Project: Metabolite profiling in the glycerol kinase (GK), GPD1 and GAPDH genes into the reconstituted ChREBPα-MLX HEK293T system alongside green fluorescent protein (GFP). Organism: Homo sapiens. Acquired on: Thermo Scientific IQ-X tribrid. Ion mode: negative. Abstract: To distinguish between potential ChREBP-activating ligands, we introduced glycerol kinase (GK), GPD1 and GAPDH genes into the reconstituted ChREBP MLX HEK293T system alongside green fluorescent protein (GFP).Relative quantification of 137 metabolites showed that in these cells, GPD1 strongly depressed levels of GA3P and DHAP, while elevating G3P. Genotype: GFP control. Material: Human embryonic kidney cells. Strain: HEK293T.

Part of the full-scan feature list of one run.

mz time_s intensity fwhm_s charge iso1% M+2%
603.973 657 2.1e4 8 1 22 -
96.960 657 2.0e4 60 - - -
544.454 657 1.7e4 8 - - -
565.934 657 1.6e4 11 1 27 -
641.929 657 1.5e4 11 - - -
463.986 657 1.5e4 8 1 29 -
551.945 658 1.7e4 8 2 39 -
101.024 660 1.2e5 11 - - -
87.045 660 2.1e4 256 - - -
246.062 660 1.5e4 9 - - -
201.135 663 3.9e4 13 1 8 -
362.084 663 2.1e4 6 - - -
210.992 663 1.6e4 8 - - -
102.020 666 8.4e4 74 - - -
124.007 666 2.3e4 6 - - -
74.025 668 2.0e5 65 1 3 -
126.031 668 5.2e4 11 - - -
125.024 668 3.6e4 254 - - -
210.931 668 3.2e4 30 - - -
208.934 669 7.2e4 30 - - -
71.014 669 2.0e4 251 - - -
286.912 669 1.8e4 29 - - -
121.029 671 7.5e4 256 - - -
96.977 671 3.3e4 19 - - -
176.843 671 2.3e4 16 - - -
116.928 673 1.1e5 24 - - -
272.883 673 3.4e4 22 - - -
232.924 673 2.3e4 29 - - -
178.843 673 1.5e4 16 - - -
76.970 674 2.0e5 11 - - -
195.906 674 3.6e4 22 - - -
124.007 676 3.1e4 13 - - -
91.029 677 2.7e4 259 - - -
209.009 677 2.3e4 8 - - -
99.009 677 1.4e4 38 - - -
126.031 679 5.1e4 8 1 7 -
112.937 681 1.9e5 8 - - -
114.933 681 1.5e4 8 - - -
133.052 682 1.6e4 369 - - -
143.901 682 1.4e4 8 - - -
98.967 685 1.2e5 199 - - -
132.868 685 4.1e4 13 - - -
91.030 685 3.5e4 256 - - -
134.865 685 3.0e4 13 - - -
154.947 685 3.0e4 29 - - -
220.887 685 1.8e4 30 - - -
248.973 687 5.3e4 276 - - -
126.031 687 5.0e4 16 - - -
224.165 687 1.5e4 25 - - -
236.861 687 1.5e4 30 - - -
172.958 688 1.2e5 29 - - -
112.985 688 1.2e5 6 - - -
89.027 688 9.3e4 27 - - -
94.983 688 2.6e4 27 - - -
170.997 688 2.4e4 35 - - -
116.900 688 1.6e4 90 - - -
112.055 688 1.4e4 35 - - -
80.965 690 8.2e4 254 - - -
473.038 692 4.6e4 8 1 16 -
236.015 692 2.7e4 8 - - -
204.034 692 2.2e4 9 - - -
129.019 695 2.0e4 19 - - -
110.025 696 1.5e5 9 1 5 -
679.087 696 1.4e5 9 1 29 13
358.018 696 1.1e5 12 1 15 8
146.046 696 1.1e5 11 1 6 -
284.041 696 8.6e4 9 1 10 -
419.987 696 5.9e4 9 1 20 -
80.015 696 3.8e4 9 - - -
80.017 696 3.0e4 9 - - -
75.514 696 2.6e4 9 - - -
424.036 696 2.3e4 9 - - -
84.009 696 2.1e4 254 - - -
107.522 696 2.1e4 6 - - -
586.217 696 2.1e4 8 - - -
717.043 696 2.1e4 9 1 26 -
380.029 696 2.0e4 9 - - -
362.031 696 1.5e4 9 - - -
103.040 696 1.5e4 281 - - -
210.992 696 1.4e4 8 - - -
216.051 698 2.0e5 9 1 12 -
76.970 698 1.6e5 14 - - -
128.527 698 1.3e5 8 - - -
641.131 698 1.3e5 8 1 28 7
302.036 698 7.9e4 9 - - -
663.113 698 7.5e4 9 1 24 -
172.061 698 7.0e4 9 1 7 -
342.044 698 6.5e4 12 1 14 -
173.009 698 6.5e4 9 1 7 -
137.533 698 4.0e4 8 - - -
196.061 698 3.4e4 9 - - -
75.513 698 3.3e4 9 - - -
150.522 698 2.6e4 8 - - -
258.062 698 1.7e4 8 - - -
302.078 698 1.6e4 9 - - -
701.068 699 2.1e4 9 1 28 -
96.977 706 3.5e4 10 - - -
90.028 707 1.4e5 165 - - -
112.986 707 1.2e5 30 - - -
129.019 710 1.7e4 24 - - -
